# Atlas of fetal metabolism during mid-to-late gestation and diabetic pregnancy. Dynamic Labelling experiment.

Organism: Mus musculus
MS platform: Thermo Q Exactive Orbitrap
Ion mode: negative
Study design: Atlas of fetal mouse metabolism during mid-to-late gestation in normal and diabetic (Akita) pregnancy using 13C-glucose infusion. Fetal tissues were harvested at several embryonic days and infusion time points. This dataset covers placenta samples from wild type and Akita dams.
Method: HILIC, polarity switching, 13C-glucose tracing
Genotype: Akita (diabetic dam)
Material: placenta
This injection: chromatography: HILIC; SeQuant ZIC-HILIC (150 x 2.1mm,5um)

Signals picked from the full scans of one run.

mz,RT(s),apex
152.0008,533,1.6e5
221.0655,533,1.5e5
152.9848,533,1.0e5
195.9909,533,9.8e4
443.1392,533,9.1e4
143.0334,533,6.9e4
281.0868,533,6.8e4
271.1040,533,5.0e4
745.1785,533,5.0e4
263.0763,533,3.7e4
388.9646,533,3.5e4
239.0026,533,3.2e4
310.9871,533,3.2e4
182.9956,533,2.1e4
623.1188,533,2.0e4
315.0209,533,1.6e4
183.1014,533,1.2e4
685.0045,537,1.6e5
706.9862,537,1.4e5
262.9930,537,9.3e4
728.9685,537,6.0e4
246.9671,537,5.2e4
259.0120,537,3.6e4
750.9502,537,3.6e4
525.1413,537,2.2e4
119.0334,537,2.2e4
199.0963,537,1.7e4
469.0429,540,1.3e5
304.0599,540,1.1e5
402.0793,540,1.1e5
630.9915,540,9.8e4
272.0880,540,6.9e4
598.0186,540,4.7e4
491.0249,540,3.9e4
603.0017,540,3.3e4
652.9726,540,2.8e4
624.9841,540,2.4e4
215.0550,540,2.4e4
364.0807,540,2.2e4
192.0219,540,1.5e4
296.0072,544,1.4e5
203.1026,544,1.0e5
158.0080,544,2.1e4
536.0668,547,1.4e5
384.0315,547,1.4e5
224.9147,547,8.3e4
406.0133,547,5.7e4
200.9852,547,4.8e4
264.9075,547,3.0e4
411.0883,547,3.0e4
198.9354,547,2.9e4
180.5206,547,2.8e4
304.9000,547,2.4e4
258.9027,547,1.6e4
220.9175,547,1.5e4
378.9800,550,5.3e4
263.0406,550,3.4e4
199.0001,554,1.4e5
349.0529,554,1.1e5
209.0291,554,1.0e5
138.9787,554,5.1e4
212.9535,554,5.0e4
440.0266,554,4.8e4
160.9607,554,4.3e4
291.1990,554,1.7e4
226.1076,554,9.9e3
139.0056,557,1.5e5
252.9234,557,1.4e5
291.0826,557,1.4e5
414.9758,557,1.2e5
346.0545,557,1.2e5
571.9321,557,1.1e5
329.0204,557,9.5e4
312.8902,557,9.2e4
625.9457,557,8.7e4
647.9271,557,8.2e4
323.0275,557,6.9e4
300.9777,557,6.7e4
158.9235,557,5.5e4
669.9090,557,5.4e4
593.9140,557,5.1e4
294.8794,557,4.7e4
298.0229,557,4.6e4
373.0988,557,4.5e4
543.9422,557,4.5e4
265.1471,557,4.3e4
73.9129,557,4.0e4
297.1520,557,3.9e4
339.1987,557,3.8e4
390.9798,557,3.2e4
330.9007,557,3.0e4
565.9242,557,2.7e4
103.0023,557,2.6e4
235.9123,557,2.4e4
136.9900,557,2.0e4
149.0079,557,1.7e4
277.1834,557,1.7e4
152.0702,557,1.6e4
338.8860,557,1.6e4
196.9021,557,1.0e4
424.9755,561,7.3e4
308.9775,561,6.9e4
211.0002,561,5.1e4
318.0932,561,4.8e4
168.9798,561,4.6e4
118.9971,561,2.6e4
307.1501,561,2.6e4
446.9576,561,2.5e4
100.0026,561,2.1e4
124.9899,561,1.8e4
138.0546,561,1.3e4
166.9561,561,1.1e4
190.0345,564,1.9e5
288.0829,564,6.3e4
763.1888,564,3.8e4
208.9334,568,1.5e5
288.9082,568,4.3e4
171.9590,568,2.7e4
237.9311,568,2.5e4
221.0655,568,2.2e4
785.1711,568,2.0e4
94.9824,568,1.8e4
226.9953,568,1.8e4
184.9666,568,1.7e4
74.0252,568,1.7e4
209.9330,568,1.5e4
360.8867,568,1.3e4
687.1945,571,1.3e5
309.5055,571,1.2e5
188.9381,571,1.0e5
281.0035,571,7.9e4
73.9137,571,7.8e4
174.9534,571,6.9e4
567.1522,571,6.7e4
545.1705,571,6.3e4
587.1811,571,5.1e4
589.1342,571,5.1e4
294.9027,571,4.8e4
292.8907,571,4.4e4
701.1891,571,3.4e4
310.9011,571,3.0e4
280.9022,571,2.8e4
134.9717,571,2.8e4
709.1763,571,2.1e4
793.1587,571,2.0e4
807.1522,571,1.7e4
125.0230,571,1.7e4
377.9816,571,1.6e4
125.8989,571,1.2e4
228.9308,575,1.8e5
162.9592,575,1.2e5
173.9562,575,9.5e4
286.9112,575,8.5e4
155.9455,575,7.5e4
210.9305,575,6.1e4
338.0654,575,5.1e4
334.8952,575,4.8e4
233.9232,575,4.7e4
156.9428,575,4.6e4
277.9238,575,3.7e4
244.9049,575,3.5e4
234.9206,575,3.5e4
206.9488,575,3.4e4
320.8944,575,3.3e4
400.8672,575,2.5e4
298.9126,575,2.4e4
310.8767,575,2.3e4
194.9387,575,2.3e4
268.9237,575,2.1e4
312.9133,575,1.9e4
156.9538,575,1.7e4
260.9278,575,1.4e4
350.8690,575,1.2e4
144.9741,575,9.4e3
402.0094,578,1.6e5
206.9664,578,1.1e5
228.9485,578,4.6e4
767.2432,578,3.1e4
868.2919,578,2.1e4
229.0455,578,1.8e4
328.9240,578,1.5e4
303.0824,581,1.8e5
236.0224,581,1.5e5
285.0719,581,1.2e5
210.9712,581,1.1e5
287.9525,581,5.9e4
366.9255,581,5.7e4
270.9382,581,4.0e4
138.9861,581,3.6e4
289.9484,581,2.4e4
197.9567,581,1.5e4
282.9522,585,1.7e5
340.9389,585,6.3e4
287.9622,585,6.2e4
262.9622,585,5.3e4
105.0179,585,3.6e4
204.9977,585,2.9e4
610.0546,585,2.5e4
677.0882,588,1.5e5
351.0556,588,1.4e5
